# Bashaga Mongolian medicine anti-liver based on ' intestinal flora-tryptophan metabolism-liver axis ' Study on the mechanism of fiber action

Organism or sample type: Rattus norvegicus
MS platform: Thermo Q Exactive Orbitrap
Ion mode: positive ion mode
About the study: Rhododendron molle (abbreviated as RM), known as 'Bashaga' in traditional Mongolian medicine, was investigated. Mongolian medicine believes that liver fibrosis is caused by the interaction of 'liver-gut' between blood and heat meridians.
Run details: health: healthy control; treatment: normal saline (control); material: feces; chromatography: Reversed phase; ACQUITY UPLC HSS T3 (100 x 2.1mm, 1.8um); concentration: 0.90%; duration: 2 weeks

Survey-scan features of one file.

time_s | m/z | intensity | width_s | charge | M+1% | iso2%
473 | 123.0443 | 1.1e5 | 11 | - | - | -
473 | 225.1851 | 1.0e5 | 20 | - | - | -
475 | 337.2376 | 1.4e6 | 9 | - | - | -
475 | 716.4424 | 1.2e6 | 13 | 1 | 37 | 13
475 | 608.4315 | 8.7e5 | 7 | 1 | 39 | -
475 | 267.2320 | 5.8e5 | 20 | 1 | 21 | -
475 | 484.3850 | 5.1e5 | 7 | - | - | -
475 | 179.1433 | 5.1e5 | 11 | - | - | -
475 | 265.1800 | 3.9e5 | 11 | - | - | -
475 | 319.0967 | 3.8e5 | 9 | - | - | -
475 | 312.3625 | 2.8e5 | 20 | - | - | -
475 | 437.3056 | 1.6e5 | 22 | - | - | -
477 | 440.3588 | 5.9e5 | 9 | - | - | -
477 | 674.4685 | 3.4e5 | 9 | - | - | -
479 | 455.3155 | 4.8e5 | 11 | - | - | -
481 | 441.3003 | 1.1e6 | 9 | 1 | 34 | -
481 | 630.4424 | 5.8e5 | 7 | - | - | -
481 | 341.2842 | 5.3e5 | 17 | - | - | -
481 | 112.5199 | 4.7e5 | 13 | - | - | -
481 | 335.2793 | 4.6e5 | 9 | - | - | -
481 | 490.2906 | 3.7e5 | 7 | - | - | -
481 | 309.2425 | 3.7e5 | 39 | - | - | -
481 | 130.5219 | 2.8e5 | 20 | - | - | -
481 | 313.2352 | 2.8e5 | 9 | - | - | -
481 | 291.2530 | 2.8e5 | 9 | - | - | -
481 | 221.1172 | 2.4e5 | 11 | - | - | -
481 | 197.1539 | 2.2e5 | 17 | - | - | -
481 | 116.1074 | 1.1e5 | 22 | - | - | -
481 | 791.4034 | 1.1e5 | 20 | - | - | -
484 | 351.2509 | 1.6e6 | 11 | 1 | 17 | -
484 | 330.2640 | 1.4e6 | 9 | - | - | -
484 | 311.2581 | 6.5e5 | 15 | 1 | 20 | -
484 | 130.1542 | 2.2e5 | 13 | - | - | -
484 | 312.2534 | 2.1e5 | 13 | - | - | -
484 | 466.3312 | 1.8e5 | 13 | - | - | -
484 | 440.3240 | 1.6e5 | 24 | - | - | -
484 | 162.1127 | 1.0e5 | 46 | - | - | -
486 | 317.2090 | 9.5e5 | 9 | - | - | -
486 | 586.4165 | 6.8e5 | 7 | - | - | -
486 | 355.1781 | 4.0e5 | 11 | - | - | -
